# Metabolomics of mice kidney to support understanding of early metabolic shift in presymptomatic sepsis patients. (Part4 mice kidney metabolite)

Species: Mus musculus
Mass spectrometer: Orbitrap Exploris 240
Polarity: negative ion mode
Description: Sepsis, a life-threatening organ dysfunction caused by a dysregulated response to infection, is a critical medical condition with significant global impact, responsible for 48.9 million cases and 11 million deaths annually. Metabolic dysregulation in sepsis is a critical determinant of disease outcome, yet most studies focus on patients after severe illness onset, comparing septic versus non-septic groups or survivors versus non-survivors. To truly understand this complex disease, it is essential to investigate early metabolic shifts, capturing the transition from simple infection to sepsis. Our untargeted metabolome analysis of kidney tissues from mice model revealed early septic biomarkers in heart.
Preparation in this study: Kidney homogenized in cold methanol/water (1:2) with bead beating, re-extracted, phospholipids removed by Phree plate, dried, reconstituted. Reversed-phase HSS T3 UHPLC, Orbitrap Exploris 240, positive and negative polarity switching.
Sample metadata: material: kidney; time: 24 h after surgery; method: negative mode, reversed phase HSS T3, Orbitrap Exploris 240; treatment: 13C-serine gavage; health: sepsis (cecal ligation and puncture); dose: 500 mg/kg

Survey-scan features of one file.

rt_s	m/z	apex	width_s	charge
466	68.996	1.7e6	75	-
470	383.982	9.4e6	3	1
470	373.953	3.8e6	3	1
470	396.960	8.6e5	3	1
471	145.931	1.4e6	3	-
479	293.176	7.6e5	3	1
481	207.139	8.6e5	3	1
485	145.931	1.7e6	15	-
486	100.934	2.9e6	14	-
490	100.934	1.6e6	4	-
492	145.931	2.0e6	11	-
492	129.936	1.1e6	68	-
497	458.001	5.2e6	3	1
497	447.972	1.9e6	3	1
500	145.931	1.7e6	3	-
502	225.897	1.7e6	57	-
502	68.996	1.5e6	34	-
502	221.947	1.5e6	58	-
502	125.873	1.2e6	56	-
511	265.148	4.0e6	3	1
511	215.868	1.2e6	55	-
513	297.153	2.1e6	8	1
518	235.926	2.1e6	58	-
518	135.902	1.9e6	57	-
518	211.918	1.1e6	57	-
519	206.973	8.5e5	57	-
521	100.934	2.5e6	8	-
521	217.866	7.3e5	56	-
524	145.931	1.9e6	4	1
525	127.870	8.0e5	55	-
527	546.199	8.9e5	3	1
528	556.228	1.9e6	6	1
529	474.301	3.5e6	3	1
529	479.293	2.8e6	5	1
529	68.996	2.6e6	7	-
529	470.288	1.0e6	3	1
529	859.595	7.9e5	3	1
529	130.944	7.3e5	5	-
529	411.305	4.4e7	3	1
529	457.311	3.8e7	3	1
529	823.618	1.1e7	3	1
529	525.299	4.2e6	3	1
529	447.282	3.5e6	3	1
529	845.600	3.1e6	3	1
529	202.079	1.8e6	4	1
529	723.482	1.4e6	3	1
529	511.230	1.3e6	4	1
529	876.530	9.2e5	4	1
530	721.487	8.7e5	3	1
530	547.281	7.9e5	5	1
530	540.233	7.7e5	5	1
531	309.174	5.4e6	3	1
536	145.931	2.1e6	22	-
537	532.020	2.2e6	3	1
537	521.991	1.0e6	3	1
537	311.169	4.2e6	6	1
540	125.873	1.2e6	14	1
543	353.200	1.8e6	4	1
545	446.161	7.8e5	4	1
545	436.132	7.5e5	5	1
550	421.227	4.1e6	4	1
551	397.227	1.2e6	4	1
556	100.934	3.2e6	31	-
556	441.253	7.3e5	4	1
561	100.934	2.6e6	5	-
565	293.179	1.7e6	4	1
565	100.934	3.1e6	19	-
565	129.936	1.2e6	68	1
566	325.184	4.6e6	7	1
567	68.996	1.6e6	57	-
579	145.931	2.6e6	24	-
585	100.934	1.8e6	4	-
588	145.931	2.3e6	5	-
594	100.934	1.9e6	10	-
599	145.931	2.3e6	3	-
601	339.200	1.9e6	7	1
603	145.931	2.7e6	5	-
606	100.934	3.3e6	12	-
612	145.931	2.8e6	8	-
612	100.934	2.1e6	5	-
619	145.931	2.5e6	11	-
626	100.934	3.2e6	15	-
626	145.931	2.7e6	11	-
626	125.873	1.4e6	161	-
629	112.986	2.5e6	3	-
631	100.934	2.2e6	5	-
637	100.934	3.1e6	10	-
637	145.931	2.6e6	6	-
639	68.996	1.3e6	76	-
646	100.934	2.8e6	4	-
652	100.934	2.3e6	5	-
656	100.934	3.3e6	4	-
656	145.931	2.8e6	15	-
662	145.931	2.6e6	5	-
662	135.902	2.4e6	176	-
663	100.934	2.1e6	7	-
666	100.934	3.3e6	13	-
666	145.931	2.6e6	9	-
686	100.934	4.6e6	9	-
686	145.931	2.8e6	22	-
686	129.936	1.5e6	168	-
693	100.934	2.0e6	4	-
699	112.986	2.7e6	15	-
706	100.934	3.4e6	7	-
711	145.931	2.7e6	8	-
716	100.934	3.1e6	13	-
717	145.931	2.6e6	5	-
723	125.873	1.4e6	25	-
727	68.996	1.3e6	54	-
728	100.934	3.8e6	7	-
732	112.986	2.7e6	43	-
733	100.934	3.3e6	5	-
740	125.873	1.4e6	92	-
747	100.934	2.8e6	5	-
749	145.931	3.2e6	30	-
751	100.934	1.9e6	3	-
756	100.934	3.0e6	7	-
762	145.931	2.5e6	3	-
762	100.934	1.9e6	3	-
765	100.934	2.9e6	3	-
765	145.931	2.6e6	3	-
767	145.931	2.3e6	9	-
777	100.934	7.2e6	3	-
777	200.859	3.6e6	3	-
777	145.931	3.3e6	18	-
777	144.923	2.4e6	3	-
777	352.853	1.1e6	3	-
777	529.802	7.2e5	3	-
780	112.986	2.7e6	65	-
780	68.996	1.3e6	61	-
797	100.934	5.6e6	3	-
797	145.931	2.7e6	6	-
803	145.931	2.9e6	7	-
806	100.934	3.3e6	3	-
810	135.902	2.6e6	128	-
826	100.934	3.5e6	13	-
828	125.873	1.3e6	9	-
828	68.996	1.2e6	46	-
834	145.931	2.4e6	6	-
834	100.934	1.9e6	8	-
845	100.934	1.9e6	3	-
847	145.931	2.6e6	12	-
848	100.934	1.1e7	5	-
848	200.859	1.6e6	3	-
848	101.934	1.3e6	3	-
859	100.934	5.9e7	3	-
859	200.859	1.4e7	3	-
859	144.923	1.4e7	3	-
859	145.931	9.3e6	3	1
859	235.926	8.6e6	3	1
859	101.934	6.5e6	3	1
859	221.947	6.3e6	3	1
859	352.853	5.5e6	3	-
859	529.802	5.3e6	3	1
859	115.921	4.8e6	3	-
859	132.923	4.6e6	3	-
859	129.936	4.0e6	3	1
859	201.859	3.2e6	3	-
859	177.957	2.9e6	3	1
859	98.939	2.9e6	3	-
859	116.929	2.2e6	3	-
859	158.939	2.2e6	3	-
859	500.784	1.8e6	3	-
859	202.079	1.7e6	3	1
859	230.869	1.6e6	3	1
859	130.944	1.6e6	3	-
859	102.932	1.6e6	3	-
859	515.823	1.6e6	3	1
859	145.924	1.5e6	3	-
859	173.926	1.5e6	3	-
859	198.864	1.5e6	4	-
859	114.949	1.5e6	3	-
859	338.874	1.4e6	3	-
859	183.856	1.4e6	3	-
859	660.709	1.3e6	3	-
859	212.911	1.3e6	3	-
859	202.929	1.3e6	3	-
859	134.895	1.2e6	3	-
859	85.947	1.2e6	4	-
859	99.926	1.1e6	3	1
859	527.807	9.9e5	3	-
859	202.857	9.7e5	4	-
859	199.851	7.5e5	3	-
866	412.192	1.2e6	13	1
884	100.934	2.3e6	7	-
885	145.931	2.4e6	11	-
886	100.934	3.4e6	8	-
891	145.931	2.5e6	7	-
893	100.934	2.4e6	3	-
896	200.859	6.9e6	3	-
896	144.923	6.3e6	3	1
896	101.934	2.8e6	3	-
896	115.921	1.9e6	3	-
896	352.853	1.7e6	3	-
896	201.859	1.7e6	5	-
896	132.923	1.1e6	3	-
896	116.929	8.2e5	3	-
896	212.911	7.9e5	3	-
